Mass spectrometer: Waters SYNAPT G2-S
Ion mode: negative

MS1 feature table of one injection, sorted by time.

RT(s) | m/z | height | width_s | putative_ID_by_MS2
180 | 203.001 | 1.1e5 | 15 | C7H7O5S-
180 | 373.109 | 2.5e4 | 20 |
180 | 123.045 | 1.2e4 | 15 |
180 | 395.091 | 1.0e4 | 15 |
180 | 359.130 | 9.8e3 | 24 |
180 | 343.136 | 7.5e3 | 24 |
180 | 218.996 | 5.3e3 | 20 |
180 | 497.231 | 3.4e3 | 28 |
185 | 375.125 | 4.6e4 | 17 |
185 | 255.133 | 3.7e4 | 15 |
185 | 401.137 | 1.7e4 | 17 |
185 | 397.106 | 1.3e4 | 17 |
185 | 145.062 | 1.1e4 | 25 |
185 | 383.093 | 7.6e3 | 17 |
185 | 165.055 | 7.0e3 | 17 |
185 | 459.144 | 4.7e3 | 12 |
185 | 199.096 | 3.8e3 | 17 |
185 | 221.079 | 3.2e3 | 13 |
185 | 237.074 | 3.0e3 | 17 |
185 | 171.102 | 2.6e3 | 13 |
185 | 319.136 | 2.5e3 | 28 |
185 | 528.243 | 2.2e3 | 37 |
185 | 469.124 | 2.0e3 | 17 |
185 | 287.147 | 1.9e3 | 21 |
188 | 185.081 | 7.1e4 | 17 | C9H13O4-
188 | 207.063 | 3.2e4 | 17 |
188 | 283.025 | 2.7e4 | 12 |
188 | 193.050 | 1.6e4 | 17 |
188 | 203.070 | 6.1e3 | 25 |
188 | 135.045 | 6.1e3 | 20 |
188 | 439.117 | 5.4e3 | 17 |
188 | 437.105 | 4.2e3 | 21 |
188 | 275.050 | 4.1e3 | 12 |
188 | 369.079 | 2.7e3 | 21 |
188 | 205.049 | 2.7e3 | 17 |
188 | 343.099 | 2.1e3 | 17 |
188 | 263.101 | 2.0e3 | 28 |
188 | 178.050 | 1.9e3 | 45 |
193 | 267.132 | 1.1e4 | 17 |
193 | 439.154 | 8.7e3 | 25 |
193 | 212.001 | 7.4e3 | 17 |
193 | 243.122 | 3.9e3 | 17 |
193 | 239.089 | 3.7e3 | 17 |
193 | 523.208 | 2.9e3 | 21 |
193 | 299.158 | 2.8e3 | 24 |
193 | 489.132 | 2.5e3 | 21 |
193 | 381.112 | 2.4e3 | 17 |
193 | 265.104 | 2.2e3 | 17 |
193 | 299.020 | 2.1e3 | 21 |
193 | 285.005 | 2.1e3 | 28 |
193 | 478.165 | 1.9e3 | 32 |
193 | 435.087 | 1.9e3 | 32 |
193 | 457.123 | 1.7e3 | 21 |
197 | 211.060 | 6.5e3 | 25 |
197 | 297.041 | 6.0e3 | 17 |
197 | 249.075 | 4.6e3 | 17 |
197 | 429.132 | 3.0e3 | 25 |
197 | 233.042 | 2.7e3 | 20 |
197 | 273.041 | 2.5e3 | 17 |
197 | 393.113 | 2.5e3 | 17 |
197 | 369.114 | 2.2e3 | 17 |
197 | 451.116 | 2.0e3 | 25 |
197 | 209.045 | 1.9e3 | 17 |
197 | 271.025 | 1.7e3 | 17 |
201 | 236.092 | 1.4e4 | 17 |
201 | 343.136 | 6.6e3 | 15 |
201 | 525.226 | 5.4e3 | 24 |
201 | 403.155 | 4.9e3 | 33 |
201 | 275.021 | 4.7e3 | 15 |
201 | 259.026 | 3.1e3 | 15 |
201 | 431.148 | 3.1e3 | 15 |
201 | 269.101 | 2.0e3 | 15 |
201 | 255.122 | 1.8e3 | 32 |
201 | 425.137 | 1.7e3 | 33 |
201 | 301.035 | 1.6e3 | 50 |
205 | 449.197 | 9.9e3 | 17 |
205 | 481.126 | 6.4e3 | 28 |
205 | 471.179 | 2.8e3 | 17 |
208 | 453.170 | 5.1e4 | 15 |
208 | 361.146 | 1.4e4 | 28 |
208 | 383.128 | 4.3e3 | 20 |
208 | 162.023 | 1.9e3 | 25 |
213 | 215.001 | 8.9e4 | 12 | C8H7O5S-
213 | 197.081 | 2.9e4 | 17 |
213 | 219.063 | 2.1e4 | 17 |
213 | 135.045 | 2.1e4 | 12 |
213 | 153.092 | 8.8e3 | 20 |
213 | 379.098 | 3.7e3 | 20 |
213 | 164.071 | 3.7e3 | 15 |
213 | 146.061 | 2.9e3 | 13 |
213 | 141.092 | 2.5e3 | 17 |
213 | 201.112 | 2.3e3 | 17 |
213 | 185.081 | 2.3e3 | 20 |
217 | 391.098 | 2.4e4 | 17 |
217 | 413.079 | 9.2e3 | 17 |
217 | 269.148 | 5.4e3 | 24 |
221 | 313.090 | 3.2e4 | 28 |
221 | 335.071 | 1.3e4 | 28 |
221 | 273.005 | 8.2e3 | 17 |
221 | 243.122 | 5.1e3 | 20 |
